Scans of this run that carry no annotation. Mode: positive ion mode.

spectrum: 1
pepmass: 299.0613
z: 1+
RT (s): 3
                mz  RelativeIntensity
           73.0472                160
           75.0443                 40
           91.0578                218
           93.0543                 76
          155.9948                 38
          218.8286                 34
          225.0428                 53
          227.0406                 83
          267.0173                 54
          268.9963                372
          283.0507                187
          284.0294                 63
          285.0274                999
          299.0610                105

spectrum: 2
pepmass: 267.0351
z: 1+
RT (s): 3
                mz  RelativeIntensity
           60.9239                 71
           73.0473                705
           91.0577                999
          184.7872                 61
          227.0232                 76
          229.0018                349
          252.9828                213
          265.0201                162
          267.0340                145

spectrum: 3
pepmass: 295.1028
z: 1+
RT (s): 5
                mz  RelativeIntensity
           73.0473                174
           91.0577                280
          225.0426                129
          229.0010                 22
          265.0194                 56
          266.9986                372
          281.0504                227
          283.0299                999

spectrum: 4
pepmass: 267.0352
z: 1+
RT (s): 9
                mz  RelativeIntensity
           73.0474                652
           91.0578                999
          160.8015                 64
          193.1124                 60
          222.9781                145
          225.0431                 62
          227.0219                 92
          229.0013                299
          251.0044                 97
          252.9835                211
          265.0198                166
          267.0339                152

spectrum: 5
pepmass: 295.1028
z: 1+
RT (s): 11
                mz  RelativeIntensity
           73.0473                167
           91.0577                287
          225.0427                134
          265.0188                 68
          266.9987                371
          281.0506                235
          283.0300                999
          285.0089                 21

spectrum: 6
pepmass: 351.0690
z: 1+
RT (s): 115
                mz  RelativeIntensity
          173.0948                502
          187.0986                 24
          205.0845                999
          205.1070                 36
          287.1070                 51
          351.0689                997

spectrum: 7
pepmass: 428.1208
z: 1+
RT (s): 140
                mz  RelativeIntensity
           62.0128                 40
          131.9191                 46
          250.1470                384
          282.1366                652
          428.1203                999

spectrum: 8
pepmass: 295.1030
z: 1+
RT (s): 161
                mz  RelativeIntensity
           73.0474                211
           81.9644                 38
           91.0577                254
          223.1547                101
          225.0422                133
          265.0207                 64
          266.9983                417
          281.0504                265
          283.0304                999

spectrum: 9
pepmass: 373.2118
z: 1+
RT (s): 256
                mz  RelativeIntensity
           74.0969                165
           91.0575                 38
          268.0963                999
          286.1077                260
          300.1234                 40
          303.3328                 29

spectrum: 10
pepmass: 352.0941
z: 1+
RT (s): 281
                mz  RelativeIntensity
           95.0588                169
          169.9759                134
          267.7352                141
          273.7954                144
          303.3301                318
          323.9873                162
          334.1042                999

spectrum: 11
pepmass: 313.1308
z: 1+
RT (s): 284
                mz  RelativeIntensity
           91.0957                 41
          191.8503                 40
          212.1074                 51
          213.1148                101
          240.1017                185
          241.1093                370
          257.1028                 38
          268.0968                277
          271.2773                 32
          285.0978                312
          285.1345                 79
          286.1082                 78
          298.1066                 77
          313.1298                999

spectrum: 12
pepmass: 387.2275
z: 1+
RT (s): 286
                mz  RelativeIntensity
           63.9007                 20
           74.0971                131
          166.9087                 21
          268.0966                999
          268.1294                 50
          286.1064                218
          372.7831                 24

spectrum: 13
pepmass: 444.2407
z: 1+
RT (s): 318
                mz  RelativeIntensity
           66.0193                 44
           68.9492                 49
           72.0289                 49
           74.0970                999
          101.1300                 49

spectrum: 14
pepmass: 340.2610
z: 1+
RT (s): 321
                mz  RelativeIntensity
           57.0704                109
           74.0969                999
           98.9844                376
          223.1650                147

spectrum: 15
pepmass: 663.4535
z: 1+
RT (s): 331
                mz  RelativeIntensity
           55.0280                 40
           57.0705                186
           60.0790                 40
           79.0766                 40
          161.8118                 48
          223.1770                 53
          294.2191                 42
          303.3337                 80
          327.0779                423
          383.1402                476
          439.2034                746
          495.2647                999
          551.3276                394
          607.3934                 89

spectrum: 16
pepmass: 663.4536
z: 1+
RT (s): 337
                mz  RelativeIntensity
           50.9520                 21
           55.0283                 39
           57.0705                249
          147.1160                 24
          251.0460                 48
          303.3385                 24
          327.0782                454
          383.1407                529
          439.2033                639
          495.2660                999
          495.3485                 46
          551.3270                363
          607.3885                 71

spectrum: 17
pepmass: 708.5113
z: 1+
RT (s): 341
                mz  RelativeIntensity
           55.0283                 45
           57.0706                195
           66.0194                 32
          223.1270                 76
          327.0781                220
          383.1406                432
          439.2025                597
          495.2651                999
          551.2504                 44
          551.3286                552
          607.3906                354
          663.4525                 55

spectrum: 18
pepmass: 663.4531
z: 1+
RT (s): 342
                mz  RelativeIntensity
           55.0281                 39
           57.0705                252
          251.0464                 35
          327.0777                420
          383.1404                519
          439.2029                646
          495.2652                999
          551.3276                346
          607.3915                 75

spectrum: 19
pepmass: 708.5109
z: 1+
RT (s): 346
                mz  RelativeIntensity
           55.0284                 40
           57.0706                139
          219.8378                 81
          251.0473                 25
          307.1108                 22
          327.0779                214
          383.1402                396
          439.2025                524
          495.1804                 25
          495.2649                999
          495.3499                 30
          551.3271                526
          607.3896                315
          663.4537                 87

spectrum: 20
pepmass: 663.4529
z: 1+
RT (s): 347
                mz  RelativeIntensity
           55.0278                 36
           57.0705                233
          147.1171                 23
          251.0464                 32
          327.0777                433
          383.1400                505
          439.2026                642
          495.2651                999
          551.3273                379
          607.3881                 64

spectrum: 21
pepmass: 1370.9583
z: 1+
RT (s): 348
                mz  RelativeIntensity
          117.0169                 40
          327.0763                115
          383.1394                311
          439.2025                511
          495.2656                999
          551.3274                489
          607.3881                485
          663.4567                306
         1005.2462                 52

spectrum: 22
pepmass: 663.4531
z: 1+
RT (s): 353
                mz  RelativeIntensity
           55.0279                 35
           57.0705                223
          251.0464                 33
          327.0776                403
          383.1401                475
          439.2027                639
          495.2651                999
          551.3276                348
          607.3911                 67

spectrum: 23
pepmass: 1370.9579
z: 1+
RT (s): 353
                mz  RelativeIntensity
          219.9101                 65
          303.3226                 22
          327.0784                119
          383.1405                264
          439.2028                554
          495.2652                999
          495.3492                 33
          551.3273                488
          607.3903                436
          663.4523                277

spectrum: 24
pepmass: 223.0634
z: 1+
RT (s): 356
                mz  RelativeIntensity
           73.0474                244
           91.0579                279
          143.0662                124
          207.0321                146
          209.0123                164
          218.8057                999
          223.0632                423

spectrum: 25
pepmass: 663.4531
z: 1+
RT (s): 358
                mz  RelativeIntensity
           55.0281                 40
           57.0705                284
          147.1169                 23
          251.0464                 46
          327.0777                473
          383.1401                587
          439.2027                725
          495.2651                999
          551.3278                338
          607.3910                 75

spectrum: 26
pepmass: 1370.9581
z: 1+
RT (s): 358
                mz  RelativeIntensity
          222.7791                 24
          327.0785                129
          383.1408                301
          439.2029                578
          495.2655                999
          551.3281                521
          607.3905                503
          663.4536                298

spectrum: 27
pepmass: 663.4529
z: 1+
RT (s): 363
                mz  RelativeIntensity
           55.0281                 40
           57.0705                238
          147.1165                 22
          251.0467                 33
          327.0775                414
          383.1400                503
          439.2026                648
          495.2650                999
          551.3276                360
          607.3898                 71

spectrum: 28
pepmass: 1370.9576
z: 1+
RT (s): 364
                mz  RelativeIntensity
          222.7814                 21
          327.0774                119
          383.1400                294
          439.2027                556
          495.1797                 22
          495.2653                999
          551.3276                536
          607.3906                578
          663.4520                369

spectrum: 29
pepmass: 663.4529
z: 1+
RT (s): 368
                mz  RelativeIntensity
           55.0281                 40
           57.0705                333
          147.1167                 26
          251.0467                 49
          307.1092                 21
          327.0777                610
          383.1402                655
          439.2028                745
          495.2652                999
          551.3278                330
          607.3901                 65

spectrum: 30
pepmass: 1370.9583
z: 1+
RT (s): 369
                mz  RelativeIntensity
          223.1817                 21
          327.0776                 88
          383.1405                268
          439.2027                518
          495.2654                999
          495.3501                 27
          551.3276                586
          607.3901                562
          663.4535                373

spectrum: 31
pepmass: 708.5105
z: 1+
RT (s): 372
                mz  RelativeIntensity
           55.0281                 40
           57.0705                134
          327.0778                210
          383.1402                399
          439.2029                587
          495.2653                999
          551.3276                489
          607.3900                284
          663.4518                 62

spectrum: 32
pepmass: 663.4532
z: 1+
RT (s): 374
                mz  RelativeIntensity
           55.0278                 33
           57.0705                226
          251.0464                 36
          327.0777                362
          383.1402                474
          439.2029                649
          495.2653                999
          551.3280                377
          607.3907                 74

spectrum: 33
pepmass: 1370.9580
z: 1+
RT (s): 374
                mz  RelativeIntensity
          221.9390                 32
          303.3354                 64
          327.0764                134
          329.9670                 33
          383.1399                348
          432.6903                 35
          439.2028                591
          468.3848                 33
          495.2649                999
          546.5222                 41
          551.3282                492
          607.3923                438
          663.4538                320
          725.5325                 32

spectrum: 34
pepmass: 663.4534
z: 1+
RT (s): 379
                mz  RelativeIntensity
           55.0280                 38
           57.0705                212
          222.2077                 22
          251.0471                 25
          327.0778                331
          383.1404                443
          439.2029                649
          495.2655                999
          551.3282                383
          607.3887                 84

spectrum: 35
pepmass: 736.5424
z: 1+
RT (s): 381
                mz  RelativeIntensity
           57.0705                140
           74.0970                999
          327.0758                 27
          383.1407                 63
          439.2031                 75
          495.2658                123
          551.3284                 60
          607.3913                 44

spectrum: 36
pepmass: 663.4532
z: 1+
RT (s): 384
                mz  RelativeIntensity
           55.0282                 34
           57.0705                244
          222.1957                 45
          222.2180                 22
          319.3384                 22
          327.0779                348
          383.1407                414
          439.2022                566
          495.1428                 30
          495.2657                999
          551.3274                354
          607.3857                 66

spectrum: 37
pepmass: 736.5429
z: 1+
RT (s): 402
                mz  RelativeIntensity
           57.0706                158
           74.0970                999
          223.1701                 61
          303.3217                 62
          439.2044                 61
          495.2652                173
          551.3264                183
          607.3900                105
          663.4567                 57

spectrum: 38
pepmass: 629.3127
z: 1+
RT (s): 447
                mz  RelativeIntensity
           74.0969                999
          172.8297                 69
          259.1681                 90
          354.7112                 76
          367.3173                 65

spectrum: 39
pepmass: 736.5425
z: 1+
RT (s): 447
                mz  RelativeIntensity
           57.0705                158
           74.0969                999
           77.0525                 48
          240.7578                 45
          277.2499                 45
          303.3379                 85
          421.2980                 41
          439.2029                 58
          495.2710                106
          551.3320                 82
          685.5394                 43

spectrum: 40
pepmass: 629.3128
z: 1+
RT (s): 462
                mz  RelativeIntensity
           74.0970                999
          163.9102                 38
          200.8820                 37
          219.1697                 76
          219.1906                101
          219.2116                 87
          259.1687                 77
          303.3382                 82
          498.8020                 46

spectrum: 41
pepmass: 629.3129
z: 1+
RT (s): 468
                mz  RelativeIntensity
           59.9259                 36
           74.0970                999
          102.1392                 40
          243.0175                 36
          247.7504                 34
          259.1686                 98
          269.2681                 48
          273.3033                 37
          303.3011                 38
          303.3363                 40

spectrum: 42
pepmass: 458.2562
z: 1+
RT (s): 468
                mz  RelativeIntensity
           74.0970                999
          219.9931                125
          220.0176                102
          303.3361                 63
          338.8070                 60

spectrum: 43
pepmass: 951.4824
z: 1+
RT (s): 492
                mz  RelativeIntensity
           74.0970                999
           90.9092                 47
          222.9814                 86
          259.1683                269
          287.1993                180
          394.9554                 51
          460.6576                 52

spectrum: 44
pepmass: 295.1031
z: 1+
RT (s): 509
                mz  RelativeIntensity
           54.8919                 43
           73.0473                148
           91.0579                246
          116.9301                 44
          223.1689                 97
          225.0418                101
          265.0197                 82
          266.9988                318
          281.0518                292
          283.0300                999

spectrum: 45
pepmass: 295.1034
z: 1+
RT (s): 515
                mz  RelativeIntensity
           69.0963                 35
           73.0473                167
           91.0578                317
          102.9672                 36
          223.1712                105
          225.0426                154
          266.9984                409
          281.0521                159
          283.0300                999

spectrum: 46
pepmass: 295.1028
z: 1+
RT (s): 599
                mz  RelativeIntensity
           73.0473                158
           91.0577                277
          128.0628                 26
          150.8611                 28
          223.1689                 42
          225.0426                119
          265.0190                 74
          266.9987                394
          281.0501                227
          283.0303                999

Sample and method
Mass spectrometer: Q Exactive HF
Run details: run type: pooled QC
Study: Pseudomonas donghuensis - fungistatic metabolite - Kinetic profile
Tags: Natural compounds, rhizobacteria, Membrane protein
Accession: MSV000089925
